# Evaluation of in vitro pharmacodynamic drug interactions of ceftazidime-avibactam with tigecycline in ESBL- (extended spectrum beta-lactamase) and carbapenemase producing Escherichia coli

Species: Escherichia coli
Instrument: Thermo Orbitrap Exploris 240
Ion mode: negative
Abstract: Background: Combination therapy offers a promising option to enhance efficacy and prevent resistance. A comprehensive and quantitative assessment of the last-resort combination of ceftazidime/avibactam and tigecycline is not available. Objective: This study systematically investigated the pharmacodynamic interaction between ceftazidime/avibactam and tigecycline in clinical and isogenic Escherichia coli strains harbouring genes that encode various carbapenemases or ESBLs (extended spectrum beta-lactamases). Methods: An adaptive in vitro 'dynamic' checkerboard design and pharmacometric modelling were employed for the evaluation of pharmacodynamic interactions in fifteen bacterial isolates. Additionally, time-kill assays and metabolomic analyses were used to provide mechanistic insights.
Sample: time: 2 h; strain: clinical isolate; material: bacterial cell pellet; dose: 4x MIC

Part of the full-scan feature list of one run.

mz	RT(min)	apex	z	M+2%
194.9061	4.17	2.3e5	-	-
283.0686	4.18	3.9e5	1	-
236.9531	4.18	8.2e4	-	-
304.9793	4.19	7.8e4	-	-
61.0182	4.22	2.1e6	-	-
106.0412	4.25	9.6e5	-	-
134.8948	4.26	2.0e5	-	-
208.9348	4.28	9.0e4	-	-
61.0182	4.31	2.1e6	-	-
132.8680	4.32	4.9e5	-	-
85.0296	4.35	1.5e5	-	-
61.0182	4.36	2.1e6	-	-
155.0020	4.36	4.4e5	-	-
349.0772	4.36	1.1e5	1	-
106.0412	4.37	6.5e5	-	-
156.9911	4.38	3.5e5	-	-
330.0696	4.38	3.0e5	1	-
65.0146	4.38	2.5e5	-	-
303.0504	4.38	1.2e5	-	-
217.0178	4.38	9.6e4	-	-
141.0171	4.39	1.2e6	-	-
365.0512	4.39	8.3e4	-	-
61.0182	4.40	2.2e6	-	-
132.8680	4.40	5.9e5	-	-
179.0384	4.40	1.1e5	-	-
169.0888	4.41	1.6e5	-	-
133.9919	4.41	1.0e5	-	-
132.8680	4.44	5.3e5	-	-
65.0146	4.45	3.3e5	-	-
179.0384	4.45	1.0e5	-	-
136.8634	4.48	1.4e5	-	-
61.0182	4.49	2.1e6	-	-
61.0182	4.51	2.1e6	-	-
132.8680	4.52	6.2e5	-	-
261.1247	4.53	5.9e5	1	-
180.9238	4.53	1.6e5	-	-
169.0887	4.54	1.3e5	-	-
241.1196	4.55	2.4e5	1	-
259.0760	4.56	2.7e5	1	5
61.0182	4.58	2.0e6	-	-
141.0171	4.59	1.4e6	-	-
219.1078	4.60	1.5e5	-	-
132.8680	4.62	6.9e5	-	-
137.1047	4.65	2.1e6	-	-
141.0171	4.66	1.5e6	-	-
61.0182	4.67	2.1e6	-	-
106.0412	4.67	5.7e5	-	-
61.0182	4.69	2.1e6	-	-
170.8335	4.69	3.8e5	1	48
168.8365	4.69	2.5e5	-	-
197.8524	4.70	1.3e5	1	32
179.0383	4.71	8.8e4	-	-
132.8680	4.72	6.8e5	-	-
195.8554	4.72	1.1e5	-	-
223.7987	4.72	1.1e5	-	-
221.8007	4.76	9.2e4	-	-
141.0171	4.77	1.5e6	-	-
132.8680	4.77	7.9e5	-	-
61.0181	4.78	2.2e6	-	-
73.0296	4.80	8.8e5	-	-
115.0402	4.80	2.1e5	1	-
65.0146	4.83	2.4e5	-	-
73.0296	4.84	8.9e5	-	-
169.0887	4.85	7.9e5	-	-
107.0365	4.85	1.1e5	-	-
268.1781	4.85	1.0e5	-	-
61.0182	4.86	2.2e6	-	-
153.0655	4.86	7.4e5	-	-
103.0402	4.86	1.5e5	-	-
235.0199	4.86	1.0e5	-	-
130.0875	4.87	6.5e5	-	-
106.0412	4.87	3.1e5	-	-
269.0548	4.87	1.2e5	-	-
232.0454	4.87	7.6e4	-	-
296.0737	4.89	3.3e5	1	-
343.1237	4.89	2.4e5	1	-
359.0978	4.89	1.8e5	-	-
241.1196	4.89	1.1e5	-	-
133.0158	4.89	8.9e4	-	-
321.1416	4.90	1.2e5	-	-
170.0871	4.92	3.6e5	-	-
170.1219	4.92	2.2e5	-	-
312.1038	4.92	1.2e5	-	-
169.0887	4.95	1.8e6	-	-
171.0953	4.95	1.5e6	1	-
153.0655	4.95	1.5e6	-	-
132.8680	4.95	7.9e5	-	-
136.8634	4.95	2.2e5	-	-
344.0576	4.95	1.7e5	-	-
357.1534	4.95	1.2e5	1	-
181.0482	4.95	1.0e5	-	-
373.1273	4.95	7.7e4	-	-
134.8651	4.96	4.0e5	-	-
228.0507	4.96	1.2e5	-	-
235.9538	4.97	8.6e4	-	-
423.1821	4.97	8.2e4	-	-
346.0545	4.97	7.8e4	-	-
252.0951	4.99	6.2e5	1	-
363.1736	4.99	5.5e5	1	4
255.0696	4.99	4.5e5	1	-
379.1475	4.99	3.1e5	-	-
268.0690	4.99	2.9e5	1	9
376.1536	4.99	2.3e5	1	-
346.0273	4.99	9.1e4	-	-
275.0968	4.99	8.8e4	-	-
290.0996	5.00	2.7e5	1	-
170.1230	5.00	2.3e5	-	-
170.0977	5.00	1.4e5	-	-
355.1881	5.00	1.1e5	-	-
328.0814	5.00	1.0e5	-	-
388.0744	5.00	8.4e4	-	-
227.1039	5.01	9.0e5	1	-
170.0616	5.01	2.2e5	-	-
445.1767	5.01	7.8e4	-	-
338.0927	5.01	7.7e4	-	-
271.0436	5.02	1.0e5	-	-
130.0875	5.03	1.3e6	-	-
170.8334	5.04	5.4e5	-	-
305.9559	5.04	1.6e5	-	-
303.9589	5.04	1.4e5	-	-
307.9535	5.04	9.7e4	-	-
267.2332	5.05	2.9e5	-	-
61.0182	5.06	2.2e6	-	-
106.0412	5.06	2.5e5	-	-
330.1859	5.07	1.4e5	-	-
179.0384	5.07	1.1e5	-	-
73.0296	5.08	8.1e5	-	-
281.2488	5.09	1.0e6	-	-
179.0383	5.12	9.3e4	-	-
61.0181	5.14	2.1e6	-	-
141.0171	5.14	1.6e6	-	-
136.1013	5.14	5.0e5	-	-
243.0624	5.14	3.8e5	1	-
170.8334	5.16	8.5e5	-	-
132.8680	5.16	5.9e5	-	-
306.0581	5.16	7.6e4	-	-
61.0181	5.17	2.2e6	-	-
141.0171	5.18	1.6e6	-	-
136.1013	5.18	7.1e5	-	-
132.8680	5.19	5.5e5	-	-
223.7986	5.19	1.7e5	-	-
136.1013	5.21	8.3e5	-	-
73.0296	5.21	7.5e5	1	-
297.1984	5.21	2.7e5	-	-
231.1352	5.21	1.5e5	-	-
179.0383	5.21	1.2e5	-	-
170.8334	5.23	1.1e6	-	-
313.1725	5.23	1.4e5	-	-
306.1553	5.23	1.0e5	-	-
195.0633	5.23	9.3e4	-	-
176.8263	5.23	7.9e4	-	-
219.1077	5.24	7.4e5	-	-
290.1813	5.24	1.7e5	-	-
295.0939	5.24	1.5e5	-	-
233.0925	5.24	9.0e4	-	-
357.2074	5.24	8.3e4	1	-
270.9715	5.24	7.6e4	-	-
221.8007	5.25	1.6e5	-	-
225.7961	5.25	9.4e4	-	-
131.0909	5.26	4.1e5	1	-
212.0906	5.26	2.1e5	1	-
343.1661	5.26	2.1e5	-	-
279.1163	5.26	1.8e5	1	16
272.9685	5.26	8.5e4	-	-
61.0182	5.27	2.1e6	-	-
235.0817	5.27	3.1e5	-	-
209.9493	5.27	2.4e5	-	-
222.0823	5.27	2.2e5	-	-
137.1266	5.27	1.2e5	-	-
228.0646	5.27	8.8e4	-	-
139.1089	5.27	8.7e4	-	-
138.1109	5.27	8.0e4	-	-
73.0296	5.28	7.0e5	-	-
164.0580	5.30	8.3e4	-	-
136.8634	5.32	1.7e5	-	-
61.0181	5.33	2.1e6	-	-
156.9911	5.33	4.7e5	-	-
141.0171	5.35	1.7e6	-	-
170.8334	5.35	1.2e6	-	-
141.0171	5.39	1.7e6	-	-
61.0182	5.41	2.1e6	-	-
170.8335	5.42	1.4e6	-	-
201.8485	5.42	1.6e5	-	-
61.0182	5.43	2.1e6	-	-
195.8554	5.43	8.1e5	-	-
282.2521	5.43	2.2e5	-	-
176.8264	5.43	9.7e4	-	-
146.9662	5.45	2.2e6	1	-
136.8634	5.45	1.5e5	-	-
141.0171	5.47	1.6e6	-	-
132.8680	5.47	5.4e5	-	-
61.0182	5.48	2.1e6	-	-
197.8524	5.48	1.0e6	-	-
195.8554	5.48	9.1e5	-	-
106.0412	5.49	1.8e5	-	-
180.9238	5.49	1.3e5	-	-
274.0935	5.50	1.5e6	1	1
337.0894	5.51	1.1e6	1	2
227.1404	5.54	6.3e5	1	-
156.9911	5.54	5.1e5	-	-
195.8554	5.55	7.9e5	-	-
179.0384	5.55	9.2e4	-	-
61.0183	5.58	2.1e6	-	-
141.0171	5.59	1.7e6	-	-
170.8335	5.59	1.4e6	-	-
156.9911	5.59	4.7e5	-	-
176.8263	5.59	9.0e4	-	-
61.0182	5.60	2.1e6	-	-
137.1005	5.61	8.1e4	-	-
136.1014	5.62	6.0e5	-	-
137.1262	5.64	8.2e4	-	-
61.0183	5.65	2.1e6	-	-
239.9876	5.65	2.8e5	1	-
313.1725	5.65	1.3e5	-	-
155.0100	5.66	5.8e5	1	-
132.8680	5.66	5.1e5	-	-
297.1985	5.66	1.9e5	-	-
119.0172	5.66	1.8e5	-	-
343.1661	5.66	1.3e5	-	-
357.2075	5.66	9.2e4	-	-
111.0202	5.67	4.9e5	1	-
279.1164	5.67	2.1e5	-	-
136.1077	5.67	1.5e5	-	-
179.0383	5.67	1.1e5	-	-
61.0182	5.68	2.2e6	-	-
295.0939	5.68	1.6e5	-	-
136.1014	5.70	8.2e5	1	4
235.0817	5.70	3.0e5	-	-
272.9686	5.70	1.3e5	1	38
219.1078	5.71	7.0e5	-	-
136.1077	5.71	1.5e5	-	-
270.9716	5.71	1.1e5	-	-
61.0182	5.72	2.2e6	-	-
168.8365	5.72	1.0e6	-	-
174.8274	5.72	1.3e5	-	-
176.8263	5.72	1.1e5	-	-
170.8335	5.73	1.6e6	1	48
199.8514	5.73	1.7e5	-	-
179.0384	5.73	1.2e5	-	-
137.0835	5.73	9.2e4	-	-
195.8555	5.74	8.5e5	-	-
174.8292	5.74	3.3e5	-	-
199.8493	5.74	2.6e5	-	-
136.8634	5.75	1.5e5	-	-
173.8315	5.77	8.4e4	-	-
225.0883	5.78	7.8e4	-	-
156.9911	5.79	5.6e5	-	-
162.9401	5.79	8.7e4	-	-
61.0182	5.83	2.1e6	-	-
156.9911	5.83	5.8e5	-	-
89.0245	5.84	3.0e5	-	-
297.0710	5.84	8.7e4	-	-
141.0171	5.86	1.9e6	-	-
136.8634	5.86	1.6e5	-	-
154.0578	5.87	3.3e5	-	-
61.0182	5.88	2.2e6	-	-
73.0296	5.88	5.1e5	-	-
354.0796	5.88	8.9e4	-	-
155.8744	5.88	8.3e4	-	-
233.0781	5.89	1.9e6	1	-
143.0464	5.90	6.1e5	1	-
527.2612	5.90	8.1e4	-	-
132.8680	5.91	5.8e5	-	-
180.9238	5.91	2.1e5	-	-
388.1435	5.91	2.0e5	1	-
182.9218	5.91	8.8e4	-	-
136.8634	5.96	1.6e5	-	-
61.0182	5.97	2.1e6	-	-
156.9911	5.97	6.3e5	-	-
134.8651	5.97	3.4e5	-	-
102.0562	5.97	1.2e5	-	-
227.1040	5.97	9.4e4	1	-
61.0182	5.98	2.0e6	-	-
201.0257	5.98	1.6e6	-	-
132.8680	5.98	6.5e5	-	-
89.0245	5.98	4.5e5	-	-
213.1247	5.98	1.4e5	1	7
218.0066	5.98	8.4e4	-	-
61.0181	5.99	2.0e6	-	-
217.1196	6.00	2.1e5	-	-
133.9919	6.00	8.3e4	-	-
176.0930	6.01	1.1e6	1	-
136.8634	6.01	1.4e5	-	-
234.9760	6.02	1.9e5	-	-
202.0265	6.02	1.8e5	-	-
203.0233	6.03	2.3e5	-	-
141.0171	6.04	1.9e6	-	-
187.1090	6.04	2.6e5	1	-
217.0032	6.07	1.3e6	-	-
134.8662	6.07	2.3e5	-	-
156.9911	6.09	6.0e5	-	-
235.9739	6.09	3.2e5	-	-
170.8335	6.11	2.0e6	-	-
78.9190	6.11	3.8e5	-	-
80.9169	6.11	3.4e5	-	-
202.0292	6.12	1.0e5	-	-
239.8050	6.13	3.9e5	-	-
245.7983	6.13	1.6e5	-	-
236.9715	6.13	8.3e4	-	-
212.7860	6.14	1.5e6	-	-
260.7307	6.14	1.4e6	1	56
258.7331	6.14	1.3e6	-	-
218.7783	6.14	7.7e5	1	40
222.7651	6.14	6.1e5	-	-
241.8024	6.14	5.9e5	1	74
256.7355	6.14	4.7e5	-	-
224.7631	6.14	4.4e5	-	-
264.7265	6.14	2.7e5	-	-
306.6784	6.14	1.8e5	-	-
302.6829	6.14	1.8e5	-	-
285.7522	6.14	1.3e5	-	-
287.7499	6.14	1.2e5	-	-
165.8947	6.14	1.0e5	-	-
78.9190	6.16	5.5e5	-	-
80.9169	6.16	4.8e5	-	-
180.8132	6.16	2.4e5	-	-
304.6806	6.16	2.3e5	-	-
169.8498	6.16	1.3e5	-	-
163.8968	6.16	1.2e5	-	-
167.8518	6.16	1.0e5	-	-
308.6763	6.16	9.1e4	-	-
61.0182	6.17	2.2e6	-	-
240.9699	6.17	2.3e5	-	-
220.7671	6.17	2.3e5	-	-
226.7612	6.17	9.8e4	-	-
176.8176	6.18	5.2e5	-	-
73.0296	6.18	4.5e5	-	-
333.8719	6.18	2.7e5	-	-
335.8695	6.18	2.0e5	-	-
331.8744	6.18	1.4e5	-	-
242.9667	6.18	1.3e5	-	-
337.8677	6.18	9.8e4	-	-
182.8107	6.18	8.2e4	-	-
178.8156	6.19	8.1e5	-	-
282.0846	6.20	2.2e6	1	-
176.8263	6.20	1.7e5	-	-
244.9655	6.20	1.1e5	-	-
345.0806	6.23	2.0e5	1	-
179.0384	6.23	9.4e4	-	-
172.8323	6.24	3.0e5	-	-
89.0245	6.25	1.5e6	-	-
148.0440	6.25	9.8e5	1	-
236.0609	6.25	5.1e5	1	-
296.0693	6.25	1.5e5	1	21
105.0510	6.25	1.0e5	-	-
407.0918	6.25	1.0e5	-	-
291.0990	6.25	9.6e4	1	-
289.9217	6.26	9.3e5	1	46
287.9247	6.26	7.5e5	-	-
156.0536	6.26	5.1e5	-	-
239.0354	6.26	3.8e5	-	-
293.9175	6.26	1.9e5	-	-
283.9079	6.26	1.2e5	-	-
346.0273	6.26	9.7e4	-	-
255.0094	6.26	8.1e4	-	-
153.0545	6.27	4.3e5	-	-
176.8263	6.27	2.3e5	-	-
347.0789	6.27	1.6e5	-	-
235.9538	6.27	9.9e4	-	-
162.9402	6.27	9.6e4	-	-
155.0572	6.27	9.3e4	-	-
391.1138	6.27	7.8e4	-	-
331.1048	6.28	2.6e5	-	-
153.0608	6.28	1.7e5	-	-
312.0471	6.28	1.5e5	-	-
212.0164	6.28	1.3e5	-	-
281.9109	6.28	8.8e4	-	-
134.8651	6.29	3.3e5	-	-
356.1722	6.29	1.8e5	-	-
136.8634	6.29	1.7e5	-	-
132.8681	6.30	6.6e5	-	-
252.0348	6.30	2.1e5	-	-
218.1036	6.31	1.7e6	1	-
281.0993	6.31	5.8e5	1	-
89.0245	6.32	1.8e6	-	-
195.8554	6.32	7.2e5	-	-
61.0182	6.35	2.2e6	-	-
73.0296	6.40	4.7e5	-	-
174.8292	6.41	1.0e6	-	-
170.0921	6.41	5.6e5	-	-
197.8524	6.42	1.3e6	1	26
156.9911	6.42	5.9e5	-	-
174.8274	6.43	3.6e5	-	-
176.8264	6.43	3.6e5	-	-
173.8315	6.43	2.6e5	-	-
195.8554	6.44	1.1e6	-	-
175.8285	6.44	9.0e4	-	-
179.0383	6.45	8.1e4	-	-
60.0180	6.47	9.9e4	-	-
132.8681	6.49	4.6e5	-	-
199.8514	6.49	2.0e5	-	-
141.0171	6.50	2.2e6	-	-
201.8485	6.50	2.2e5	-	-
123.9022	6.50	1.7e5	-	-
61.0182	6.51	2.1e6	-	-
195.8554	6.52	9.4e5	-	-
170.8369	6.53	1.0e5	-	-
134.8653	6.54	2.7e5	-	-
187.1091	6.54	1.1e5	1	-
179.0384	6.54	8.6e4	-	-
